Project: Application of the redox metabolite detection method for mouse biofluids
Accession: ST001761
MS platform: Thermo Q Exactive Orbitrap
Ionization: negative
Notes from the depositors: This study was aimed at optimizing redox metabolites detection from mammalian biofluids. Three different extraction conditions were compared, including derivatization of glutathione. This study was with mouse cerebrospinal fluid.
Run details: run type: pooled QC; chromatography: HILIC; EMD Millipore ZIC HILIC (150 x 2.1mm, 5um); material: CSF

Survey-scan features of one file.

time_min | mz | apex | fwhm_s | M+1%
1.61 | 201.077 | 1.8e4 | 21 | -
1.61 | 180.989 | 1.7e4 | 36 | -
1.61 | 336.869 | 1.6e4 | 11 | -
1.61 | 232.925 | 1.6e4 | 7 | -
1.61 | 166.957 | 1.5e4 | 9 | -
1.64 | 105.989 | 1.8e4 | 6 | -
1.64 | 139.077 | 1.6e4 | 12 | -
1.66 | 244.906 | 3.3e4 | 44 | -
1.66 | 181.087 | 1.6e4 | 9 | -
1.69 | 134.047 | 2.3e4 | 14 | -
1.69 | 116.035 | 2.0e4 | 66 | -
1.69 | 191.129 | 2.0e4 | 30 | -
1.69 | 94.030 | 1.9e4 | 23 | -
1.69 | 183.139 | 1.9e4 | 12 | -
1.69 | 138.942 | 1.8e4 | 39 | -
1.69 | 108.022 | 1.6e4 | 18 | -
1.74 | 191.108 | 2.6e4 | 107 | -
1.74 | 114.020 | 2.1e4 | 9 | -
1.74 | 373.064 | 1.8e4 | 7 | -
1.74 | 112.040 | 1.8e4 | 20 | -
1.77 | 170.082 | 2.6e4 | 33 | -
1.77 | 136.974 | 1.8e4 | 24 | -
1.77 | 86.025 | 1.6e4 | 30 | -
1.79 | 236.096 | 2.8e4 | 15 | -
1.79 | 88.988 | 1.9e4 | 21 | -
1.79 | 172.106 | 1.8e4 | 9 | -
1.79 | 225.150 | 1.6e4 | 7 | -
1.79 | 400.869 | 1.6e4 | 17 | -
1.79 | 194.906 | 1.5e4 | 6 | -
1.82 | 213.015 | 2.7e4 | 21 | -
1.82 | 240.059 | 2.7e4 | 21 | -
1.82 | 94.038 | 2.3e4 | 32 | -
1.82 | 166.066 | 2.2e4 | 14 | -
1.82 | 80.012 | 1.6e4 | 8 | -
1.84 | 123.056 | 2.8e4 | 21 | -
1.84 | 435.958 | 2.3e4 | 9 | -
1.84 | 197.155 | 2.3e4 | 12 | -
1.84 | 213.150 | 2.0e4 | 35 | -
1.84 | 222.915 | 1.8e4 | 8 | -
1.84 | 247.170 | 1.7e4 | 6 | -
1.84 | 197.082 | 1.7e4 | 11 | -
1.84 | 223.076 | 1.6e4 | 5 | -
1.84 | 221.155 | 1.5e4 | 6 | -
1.87 | 220.147 | 4.2e4 | 5 | -
1.87 | 241.057 | 2.7e4 | 15 | -
1.87 | 120.996 | 1.9e4 | 47 | -
1.87 | 172.970 | 1.9e4 | 17 | -
1.87 | 325.148 | 1.8e4 | 5 | -
1.87 | 153.992 | 1.8e4 | 33 | -
1.89 | 350.976 | 1.7e5 | 9 | 17
1.89 | 313.079 | 6.1e4 | 16 | 21
1.89 | 454.969 | 3.1e4 | 7 | -
1.89 | 134.047 | 2.6e4 | 9 | -
1.89 | 96.009 | 2.3e4 | 54 | -
1.89 | 431.031 | 1.8e4 | 8 | -
1.89 | 395.390 | 1.7e4 | 14 | -
1.91 | 506.978 | 1.6e4 | 6 | -
1.92 | 242.013 | 1.2e5 | 9 | 10
1.92 | 374.245 | 1.2e5 | 11 | 26
1.92 | 306.985 | 9.2e4 | 9 | -
1.92 | 291.003 | 5.1e4 | 6 | -
1.92 | 347.034 | 5.0e4 | 9 | -
1.92 | 152.989 | 3.3e4 | 9 | -
1.92 | 275.008 | 2.9e4 | 8 | -
1.92 | 121.066 | 1.6e4 | 18 | -
1.94 | 227.997 | 6.7e4 | 9 | -
1.94 | 416.947 | 2.5e4 | 8 | -
1.94 | 549.959 | 1.7e4 | 8 | -
1.94 | 456.939 | 1.6e4 | 12 | -
1.94 | 169.135 | 1.6e4 | 18 | -
1.94 | 250.152 | 1.5e4 | 17 | -
1.94 | 382.006 | 1.5e4 | 5 | -
1.97 | 224.028 | 3.2e4 | 3 | -
1.97 | 164.061 | 2.8e4 | 11 | -
1.97 | 213.006 | 2.4e4 | 11 | -
1.97 | 112.999 | 2.3e4 | 35 | -
1.97 | 206.163 | 2.3e4 | 57 | -
1.97 | 274.002 | 2.1e4 | 6 | -
1.97 | 192.103 | 2.0e4 | 69 | -
1.97 | 280.207 | 1.8e4 | 15 | -
1.97 | 223.076 | 1.7e4 | 9 | -
1.97 | 167.058 | 1.6e4 | 8 | -
1.97 | 96.970 | 1.5e4 | 6 | -
1.99 | 547.963 | 3.8e4 | 8 | -
1.99 | 353.201 | 4.1e4 | 3 | -
1.99 | 440.953 | 2.4e4 | 10 | -
1.99 | 271.228 | 1.9e4 | 8 | -
1.99 | 426.860 | 1.9e4 | 5 | -
1.99 | 165.059 | 1.7e4 | 8 | -
1.99 | 295.228 | 1.6e4 | 12 | -
2.02 | 244.985 | 2.3e4 | 17 | -
2.02 | 269.139 | 2.2e4 | 9 | -
2.02 | 464.991 | 1.7e4 | 15 | -
2.02 | 94.030 | 1.6e4 | 26 | -
2.04 | 96.977 | 1.3e5 | 35 | -
2.04 | 147.030 | 1.2e5 | 36 | -
2.04 | 236.096 | 2.7e4 | 14 | -
2.04 | 164.065 | 1.9e4 | 8 | -
2.04 | 130.051 | 1.8e4 | 11 | -
2.06 | 265.164 | 1.6e4 | 9 | -
